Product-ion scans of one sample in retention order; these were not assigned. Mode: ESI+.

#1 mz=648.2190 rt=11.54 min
STRONG, above 50% of base peak | 646.6241	645.5242	613.4113	606.9171	592.3956	584.4114	548.3690	519.3516	511.3558	439.2914	390.2756	388.2508	367.2464	108.0926	81.0335

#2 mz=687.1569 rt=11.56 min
STRONG, above 50% of base peak | 687.1585
MEDIUM, 15-50% | 685.4644	685.0664
WEAK, below 15% | 685.2691	684.8665	684.6685	680.4849	679.4828	671.7206	671.4598	671.2106	670.9706	667.8089	621.4315	583.4037	563.3929	554.8913	554.3868	525.3652	505.3521	496.3417	467.3248	448.3096	447.3031	438.3026	429.2978	409.7869	409.2780	389.2631	380.2608	351.2372	186.1295	175.1373	157.1115	115.0792	99.0833

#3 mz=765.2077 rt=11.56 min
STRONG, above 50% of base peak | 765.2102
WEAK, below 15% | 763.2791	763.0262	762.5244	737.5174	729.7582	729.5057	716.8365	716.4990	665.4786	621.4362	593.3995	584.4001	526.3588	525.8674	525.3651	505.3517	497.3343	496.3458	489.3365	468.3191	467.3259	446.2957	439.7934	439.2890	438.3011	409.2820	389.2648	380.2576	342.2294	215.1508	146.0984	133.0910	117.0963	115.0803	99.0842

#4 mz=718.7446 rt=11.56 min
STRONG, above 50% of base peak | 716.8450	716.5106	716.1772
MEDIUM, 15-50% | 718.7470	717.1802
WEAK, below 15% | 716.9957	716.7039	715.9871	715.8586	715.4951	715.2402	701.8370	701.4937	682.2275	679.4823	669.4254	643.4399	621.4344	482.8303	482.3251	467.3241	447.2945	439.2961	438.2986	432.2733	409.2773	380.2528	186.1299	177.1168	175.1385	144.0824	133.0923	117.0941

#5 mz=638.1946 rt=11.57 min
STRONG, above 50% of base peak | 638.1946
WEAK, below 15% | 635.6329	635.4706	541.3691	475.8159	460.3058	446.2963	424.7797	403.2692	367.2344

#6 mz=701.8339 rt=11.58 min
STRONG, above 50% of base peak | 701.8338
WEAK, below 15% | 700.2391	699.9899	699.7399	679.4818	621.4354	607.4228	563.3925	549.3796	525.3668	518.3556	505.3478	496.3480	491.3331	489.3353	467.3221	460.8187	460.3164	447.3065	438.3029	433.2889	409.2802	402.2722	389.2599	380.2566	375.2401	373.2518	313.2093	175.1379	117.0952	115.0787	99.0835

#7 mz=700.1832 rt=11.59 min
STRONG, above 50% of base peak | 697.2330	696.9850	696.7318
MEDIUM, 15-50% | 697.7323	697.4849	696.4791	679.4804	621.4381	525.3638	460.3160	438.3007	433.2882	431.2950	402.2714	175.1382	117.0948
WEAK, below 15% | 682.4746	682.2242	607.4167	505.3487	496.3446	491.3318	489.3332	467.3267	447.3024	380.2547	373.2476	186.1300

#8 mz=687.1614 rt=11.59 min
STRONG, above 50% of base peak | 687.1589
WEAK, below 15% | 685.4660	685.2729	685.0638	684.8668	684.6671	679.4794	671.2202	621.4362	563.3906	554.3882	525.3676	505.3450	496.8497	496.3416	468.3251	467.8282	467.3218	447.3060	438.8012	438.3001	409.7833	409.2808	389.2600	380.7574	380.2614	371.2501	244.1758	233.1803	186.1293	175.1369	157.1093	117.0950

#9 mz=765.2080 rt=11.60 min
STRONG, above 50% of base peak | 765.2097
WEAK, below 15% | 763.5298	763.2791	763.0176	762.7816	737.5255	679.4741	621.4391	584.4000	583.4066	555.3809	554.3890	526.8567	504.3404	497.8389	497.3343	496.3433	468.3139	467.3206	449.2867	447.3047	439.2891	438.2973	410.2678	409.2844	389.2595	381.2517	380.2619	351.2359	233.1836	186.1308	175.1388	133.0901	117.0969	115.0787	99.0830

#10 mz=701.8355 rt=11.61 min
STRONG, above 50% of base peak | 701.8356
WEAK, below 15% | 700.2472	699.9950	699.7488	699.4990	685.7336	679.4791	665.4606	621.4369	607.4196	563.3879	505.3486	491.3358	489.3358	467.3236	460.8141	460.3128	447.3077	438.8063	438.3009	433.2896	431.2949	409.2830	402.2724	389.2605	380.2591	375.2515	373.2510	313.2062	179.1212	175.1395	157.1266	117.0949	99.0840

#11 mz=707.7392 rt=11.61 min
STRONG, above 50% of base peak | 707.7429
MEDIUM, 15-50% | 687.1579
WEAK, below 15% | 705.5053	704.4846	704.2353	696.4734	687.8320	687.4898	686.8259	621.4228	607.4144	606.4073	605.4224	599.4117	592.3962	591.9093	562.3936	555.3776	548.8658	542.3471	505.3420	497.3307	496.3548	475.3233	461.3027	453.3031	447.3090	438.3041	409.2839	393.2238	389.2588	177.1188	144.0832	133.0918	117.0962

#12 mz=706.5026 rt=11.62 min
STRONG, above 50% of base peak | 703.5065	703.1718	702.8440	687.1566	686.8248
MEDIUM, 15-50% | 704.7446	704.4944	702.5070	693.4689	687.8322	687.4919	664.9523	621.4268	563.3813	475.3210	393.2244	233.1826	175.1388	133.0902	117.0947
WEAK, below 15% | 704.2332	703.9854	671.4510	654.4285	600.3900	578.3788	571.3694	525.3615	519.3488	496.3476	469.3133	441.2900	374.2336	188.1074	144.0821	115.0793

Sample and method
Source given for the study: food metagenome
MS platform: maXis
Preparation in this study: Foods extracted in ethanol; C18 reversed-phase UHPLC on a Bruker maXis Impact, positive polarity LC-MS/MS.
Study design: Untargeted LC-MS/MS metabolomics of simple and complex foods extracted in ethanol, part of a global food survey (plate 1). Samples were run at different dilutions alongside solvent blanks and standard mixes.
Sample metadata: method: C18 RP-UHPLC, positive mode, maXis Impact; material: food; dose: 1x dilution; extract: ethanol
Project: FOOD Project - Plate 1
MassIVE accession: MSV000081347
